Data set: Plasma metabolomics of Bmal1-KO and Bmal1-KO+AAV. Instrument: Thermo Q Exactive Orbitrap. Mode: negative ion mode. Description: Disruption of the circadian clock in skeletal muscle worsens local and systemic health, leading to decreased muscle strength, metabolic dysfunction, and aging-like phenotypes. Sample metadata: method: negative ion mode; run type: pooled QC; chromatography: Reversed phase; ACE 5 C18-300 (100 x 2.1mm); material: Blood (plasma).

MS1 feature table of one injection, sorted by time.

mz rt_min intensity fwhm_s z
197.963 8.75 8.2e4 83 -
224.999 8.75 3.6e4 3 -
157.012 8.75 1.3e5 84 -
180.900 8.76 3.2e4 1 -
136.910 8.76 2.1e4 1 -
207.931 8.76 8.3e4 6 -
102.949 8.76 3.7e4 24 -
258.916 8.76 3.4e4 33 -
206.101 8.76 3.1e4 1 -
170.871 8.76 2.6e4 2 -
326.903 8.76 2.0e4 58 -
144.943 8.76 2.0e4 6 -
153.019 8.76 1.8e4 27 -
88.003 8.77 2.0e4 19 -
263.051 8.77 3.8e4 3 -
122.032 8.77 1.9e4 4 -
175.097 8.78 7.1e4 11 -
323.043 8.78 2.6e4 5 -
164.957 8.79 2.1e4 66 -
111.009 8.80 2.6e4 5 -
96.969 8.80 6.6e4 11 -
203.092 8.81 3.7e4 8 -
256.955 8.81 3.5e4 57 -
207.051 8.82 2.8e4 84 -
216.013 8.82 2.7e4 3 -
250.145 8.84 3.9e4 5 -
209.045 8.84 2.3e4 3 -
243.085 8.84 1.9e4 11 -
359.175 8.85 1.9e4 2 -
230.956 8.85 2.4e4 75 -
192.066 8.87 4.4e4 3 1
96.969 8.87 6.0e4 7 -
257.075 8.87 2.8e4 3 1
161.082 8.88 2.0e4 19 -
226.966 8.90 9.5e4 85 -
203.129 8.90 2.7e4 4 -
361.223 8.91 4.3e4 4 1
173.046 8.92 2.4e4 4 -
343.088 8.92 8.0e4 2 1
217.108 8.92 5.2e4 4 -
353.117 8.92 4.6e4 3 1
261.134 8.93 2.2e4 3 -
213.075 8.93 5.6e4 12 -
229.108 8.94 3.6e4 4 1
165.055 8.94 2.7e4 3 -
231.160 8.95 2.4e4 4 -
347.121 8.96 3.1e4 3 1
127.076 8.96 8.3e4 5 1
239.053 8.96 6.7e4 5 1
261.035 8.96 2.2e4 5 -
212.102 8.98 3.2e4 3 -
199.059 9.00 2.2e4 33 -
96.969 9.01 5.6e4 5 -
265.071 9.04 9.2e4 4 1
267.087 9.04 2.5e4 3 -
188.035 9.05 2.6e4 3 -
96.969 9.05 5.3e4 1 -
200.129 9.06 2.6e4 3 -
96.969 9.07 5.7e4 30 -
261.134 9.08 6.9e4 3 1
93.007 9.08 4.1e4 7 -
225.113 9.09 4.9e4 4 1
135.045 9.10 3.8e4 11 -
184.053 9.10 1.9e4 3 -
409.178 9.12 7.0e4 3 1
138.020 9.12 2.4e4 84 -
92.007 9.13 8.7e4 7 -
128.960 9.14 7.4e4 384 -
179.035 9.14 3.4e4 7 -
93.007 9.16 3.9e4 4 -
157.087 9.17 9.4e4 28 -
245.139 9.17 2.6e4 3 -
189.113 9.18 6.3e4 4 -
217.144 9.18 2.6e4 4 -
229.108 9.19 6.7e4 3 1
231.123 9.19 4.6e4 3 1
225.075 9.19 2.7e4 26 -
182.988 9.20 8.4e4 19 -
104.954 9.20 8.2e4 84 -
361.223 9.20 6.1e4 5 -
193.087 9.22 2.0e4 5 -
241.039 9.22 6.9e4 3 -
223.028 9.22 4.9e4 3 -
231.069 9.23 1.0e5 4 1
162.077 9.23 2.6e4 84 -
287.044 9.23 2.3e4 3 1
92.007 9.23 8.5e4 8 -
213.113 9.23 4.2e4 4 -
231.160 9.24 3.4e4 3 -
215.128 9.24 3.1e4 11 -
141.092 9.27 1.9e4 7 -
149.024 9.28 5.9e4 15 -
257.102 9.28 2.4e4 12 -
201.077 9.29 2.4e4 38 -
166.924 9.29 2.7e4 84 -
172.069 9.30 2.1e4 8 -
231.123 9.31 3.8e4 4 -
93.007 9.31 4.1e4 22 -
193.926 9.31 2.5e4 83 -
141.056 9.31 2.1e4 47 -
303.090 9.32 3.0e4 3 1
199.097 9.33 1.8e5 4 1
234.096 9.33 8.4e4 3 -
267.085 9.33 2.2e4 8 -
92.007 9.34 8.3e4 6 -
175.062 9.34 4.3e4 3 1
174.056 9.35 8.1e4 2 -
409.178 9.36 2.8e4 3 1
319.118 9.37 1.5e5 3 1
294.953 9.37 3.6e4 83 -
250.124 9.37 1.2e5 3 -
170.944 9.37 4.6e4 83 -
387.105 9.37 2.4e4 3 1
249.117 9.37 2.1e4 3 -
248.112 9.38 5.8e4 3 -
164.035 9.38 5.3e4 3 -
173.118 9.41 1.1e5 6 1
125.097 9.42 3.4e4 4 -
271.050 9.42 2.3e4 3 -
314.126 9.42 1.8e4 3 -
277.067 9.42 7.5e4 3 1
193.050 9.43 2.1e4 11 -
92.006 9.44 8.2e4 4 -
427.073 9.44 4.5e4 3 1
269.101 9.45 3.0e4 6 -
160.062 9.45 1.9e4 3 -
409.178 9.46 6.7e4 3 1
139.113 9.46 3.4e4 5 -
227.090 9.48 6.2e4 16 -
175.097 9.48 4.6e4 7 -
213.074 9.48 8.4e4 9 -
394.890 9.48 2.1e4 83 -
243.123 9.49 4.5e4 10 1
167.035 9.50 2.0e4 15 -
217.144 9.51 2.1e4 3 -
146.090 9.51 4.2e4 8 -
229.144 9.53 4.1e4 3 -
163.040 9.53 1.9e4 9 -
164.927 9.53 7.1e4 85 -
92.007 9.55 9.0e4 26 -
241.039 9.55 4.6e4 3 -
223.028 9.56 3.7e4 3 -
154.996 9.56 2.8e4 84 -
199.097 9.58 8.6e4 6 1
197.082 9.58 5.7e4 4 1
245.139 9.60 5.5e4 3 1
514.284 9.61 2.7e4 3 1
173.082 9.63 1.5e5 4 1
217.108 9.63 2.8e4 5 -
96.969 9.64 4.8e4 18 -
214.145 9.65 1.2e5 3 1
93.007 9.65 4.2e4 11 -
343.212 9.65 3.3e4 5 1
249.964 9.65 2.3e4 83 -
159.979 9.66 7.3e4 87 -
310.931 9.66 7.1e4 84 -
255.085 9.66 3.0e4 8 -
259.155 9.66 2.1e4 4 -
175.959 9.68 6.2e4 86 -
149.937 9.69 2.9e4 85 -
183.102 9.69 2.3e4 9 -
227.092 9.69 1.8e5 3 1
185.082 9.71 1.0e5 8 -
160.040 9.71 6.0e4 3 -
257.101 9.71 5.2e4 4 1
225.074 9.71 8.4e4 6 1
193.050 9.71 3.1e4 3 -
221.082 9.71 2.6e4 3 -
236.096 9.71 2.1e4 3 -
245.139 9.73 4.6e4 3 1
231.160 9.74 1.9e4 6 -
241.106 9.74 3.5e4 6 -
189.017 9.75 1.5e5 3 1
206.007 9.75 2.4e4 3 -
257.004 9.75 2.0e4 3 -
122.033 9.75 2.0e4 4 -
243.123 9.76 1.0e5 3 1
155.108 9.77 3.3e4 4 -
187.051 9.78 9.0e4 3 1
215.092 9.78 4.5e4 5 1
289.141 9.79 2.8e4 3 -
582.880 9.81 2.5e4 83 -
239.090 9.83 4.8e4 16 1
588.897 9.84 3.9e4 82 -
304.914 9.84 1.9e4 83 -
257.139 9.84 3.3e4 4 -
153.092 9.84 2.8e4 4 -
452.923 9.85 7.5e4 82 -
172.106 9.87 3.5e4 16 -
193.087 9.88 2.8e4 5 -
237.113 9.89 4.4e4 3 -
227.129 9.89 4.6e4 3 1
291.145 9.90 2.4e4 4 -
298.129 9.91 7.6e4 3 1
251.129 9.91 2.0e4 2 -
245.085 9.91 6.2e4 3 1
167.071 9.92 2.7e4 6 -
181.976 9.93 2.4e4 83 -
384.935 9.94 1.0e5 83 -
442.893 9.94 2.2e4 80 -
192.928 9.95 3.1e4 85 -
259.191 9.96 2.5e4 3 -
129.976 9.96 1.7e5 83 1
195.066 9.96 2.1e4 5 -
96.969 9.97 4.5e4 15 -
155.071 9.97 4.3e4 18 -
84.990 9.99 3.9e4 83 -
245.139 10.00 2.7e4 11 -
142.996 10.00 4.8e4 84 -
213.113 10.01 1.5e5 3 1
306.919 10.01 5.1e4 82 -
374.906 10.01 2.4e4 82 -
130.984 10.02 8.1e4 86 -
257.139 10.03 5.0e4 3 -
291.082 10.04 3.9e4 3 -
240.928 10.05 2.0e4 83 -
153.092 10.06 2.1e4 5 -
255.122 10.06 4.8e4 3 1
193.090 10.06 4.4e4 6 -
185.006 10.06 1.9e4 76 -
178.949 10.07 4.0e4 85 -
514.893 10.07 3.3e4 82 -
510.881 10.07 1.9e4 52 -
378.918 10.07 6.1e4 83 -
446.905 10.07 3.6e4 83 -
185.118 10.07 2.5e4 6 -
238.931 10.08 5.7e4 83 -
520.910 10.08 5.3e4 82 -
83.036 10.08 4.4e4 84 -
146.923 10.08 3.9e4 85 -
362.941 10.08 3.3e4 83 -
135.971 10.08 1.9e4 50 -
85.004 10.08 1.9e4 5 -
234.158 10.08 1.9e4 84 -
176.960 10.08 2.6e4 85 -
243.160 10.09 1.9e4 7 -
86.986 10.09 1.9e4 82 -
225.113 10.09 2.7e4 3 -
185.082 10.10 1.3e5 4 1
213.055 10.12 8.7e4 3 -
253.062 10.13 4.6e4 2 -
227.030 10.13 2.9e4 2 -
239.047 10.13 2.2e4 1 -
267.085 10.15 4.5e4 3 -
200.011 10.15 3.1e4 3 -
238.948 10.15 2.5e4 1 -
92.007 10.15 1.1e5 24 -
345.012 10.15 9.6e4 5 -
183.037 10.15 4.3e4 8 -
441.062 10.16 1.1e5 3 -
509.050 10.16 4.2e4 2 -
272.010 10.16 3.7e4 4 -
208.030 10.16 1.7e5 5 -
367.059 10.16 1.1e5 2 -
321.062 10.16 1.1e5 4 -
278.028 10.16 8.1e4 6 -
240.974 10.16 8.1e4 4 -
303.075 10.16 6.3e4 5 -
363.046 10.16 6.2e4 3 -
139.037 10.16 3.7e4 1 -
372.070 10.16 2.3e4 2 -
447.132 10.16 2.1e4 1 -
527.084 10.16 2.0e4 2 -
360.976 10.16 2.0e4 5 -
463.110 10.17 4.9e4 1 -
365.043 10.17 2.7e4 1 -
633.164 10.17 1.7e5 2 1
537.114 10.17 1.5e5 2 1
201.005 10.17 1.1e5 5 -
225.001 10.17 5.0e4 3 -
163.031 10.17 4.4e4 7 -
701.151 10.17 2.3e4 1 -
632.160 10.17 1.9e4 2 -
307.066 10.17 1.8e4 2 -
338.994 10.17 7.4e4 4 -
96.053 10.17 6.8e4 3 -
150.002 10.17 5.8e4 8 -
139.037 10.17 5.5e4 1 -
435.045 10.17 5.2e4 2 -
605.101 10.17 4.4e4 2 -
231.019 10.17 3.6e4 2 -
468.120 10.18 7.5e4 2 -
225.011 10.18 4.7e4 1 -
229.023 10.18 4.2e4 3 -
211.041 10.18 7.3e4 4 -
93.007 10.18 5.6e4 9 -
281.976 10.18 3.5e4 2 -
412.999 10.18 5.2e4 3 -
203.129 10.18 4.7e4 2 -
292.988 10.18 3.7e4 5 -
276.017 10.18 3.4e4 6 -
238.948 10.19 2.5e4 2 -
228.160 10.19 1.3e5 2 -
114.989 10.19 6.5e4 416 -
116.035 10.19 2.6e4 4 -
165.019 10.20 2.5e4 316 -
548.974 10.20 2.1e4 1 -
198.936 10.20 3.0e4 25 -
178.949 10.21 4.7e4 165 -
150.983 10.21 3.9e4 30 -
301.063 10.21 8.3e4 7 -
239.047 10.21 2.4e4 6 -
253.108 10.22 1.0e5 4 1
347.243 10.22 1.1e5 3 1
181.123 10.22 2.5e4 3 -
146.961 10.23 1.2e5 312 -
337.156 10.23 1.2e5 3 1
231.077 10.23 3.2e4 3 -
211.097 10.23 2.7e4 5 -
309.093 10.24 6.4e4 4 -
377.080 10.24 2.1e4 4 -
259.155 10.24 3.2e4 3 -
225.020 10.24 2.3e4 7 -
260.114 10.25 5.0e4 3 1
186.041 10.25 5.9e4 3 -
258.096 10.25 1.9e4 4 -
206.973 10.26 2.7e4 25 -
253.062 10.26 4.9e4 9 1
259.191 10.26 3.1e4 3 -
421.186 10.26 2.5e4 2 -
271.155 10.27 4.4e4 3 1
350.177 10.27 8.1e4 3 1
205.012 10.27 3.1e4 9 -
90.027 10.27 1.9e4 32 -
201.149 10.28 1.9e4 3 -
267.087 10.28 6.1e4 5 1
258.916 10.28 2.3e4 51 -
230.986 10.30 2.0e4 7 -
179.107 10.30 3.9e4 3 1
179.035 10.30 2.6e4 10 -
138.028 10.30 2.0e4 8 -
223.097 10.30 1.9e4 4 -
257.139 10.31 9.2e4 3 1
207.931 10.33 2.5e4 51 -
186.041 10.33 5.8e4 3 -
260.113 10.33 4.0e4 3 -
143.035 10.34 9.3e4 3 1
153.128 10.34 4.9e4 3 1
221.118 10.34 4.4e4 3 1
281.101 10.34 2.8e4 3 -
169.123 10.34 2.4e4 3 -
328.101 10.34 2.0e4 3 -
205.087 10.35 4.2e4 3 1
283.116 10.35 3.3e4 4 -
273.134 10.35 2.1e4 8 -
271.155 10.36 3.8e4 3 1
176.960 10.38 2.5e4 52 -
255.085 10.38 2.3e4 10 -
92.007 10.39 9.3e4 24 -
243.160 10.39 2.4e4 8 -
226.966 10.40 9.7e4 52 -
347.244 10.40 8.0e4 3 1
225.113 10.40 3.5e4 3 -
187.097 10.41 9.5e4 5 -
221.082 10.41 6.9e4 3 1
303.157 10.44 2.0e4 3 -
227.091 10.44 5.5e4 12 -
192.928 10.45 3.4e4 52 -
181.087 10.45 2.3e4 6 -
319.083 10.45 7.9e4 3 1
93.007 10.45 4.0e4 14 -
196.025 10.47 4.1e4 7 -
271.116 10.47 3.2e4 4 -
155.071 10.49 5.7e4 5 -
306.919 10.49 5.7e4 48 -
136.863 10.50 2.3e4 50 -
228.962 10.50 2.0e4 50 -
189.113 10.51 3.7e4 4 -
197.082 10.52 2.9e4 14 -
183.102 10.53 3.8e4 5 1
255.122 10.53 3.0e4 7 -
187.134 10.54 1.6e5 3 1
160.976 10.54 8.4e4 210 -
229.108 10.55 2.0e4 8 -
271.155 10.55 5.4e4 3 1
223.097 10.55 2.5e4 4 -
167.071 10.56 3.6e4 4 -
201.113 10.58 1.4e5 7 1
138.020 10.58 1.1e5 19 1
157.012 10.61 1.2e5 49 -
211.097 10.61 6.9e4 3 1
305.100 10.61 3.0e4 3 -
174.002 10.61 2.4e4 43 -
84.990 10.62 3.6e4 49 -
257.176 10.64 2.8e4 4 -
449.275 10.64 2.6e4 3 1
104.954 10.65 8.2e4 51 -
287.150 10.65 2.8e4 4 1
227.129 10.66 1.6e5 3 1
267.123 10.66 1.9e4 7 -
209.085 10.67 3.8e4 3 1
269.138 10.68 2.4e4 4 -
329.233 10.68 9.6e4 3 1
301.072 10.68 5.2e4 3 1
93.007 10.68 4.0e4 15 -
239.090 10.69 1.0e5 4 1
197.963 10.70 6.7e4 45 -
253.106 10.70 3.3e4 5 -
189.113 10.71 7.7e4 4 1
185.118 10.71 1.4e5 6 1
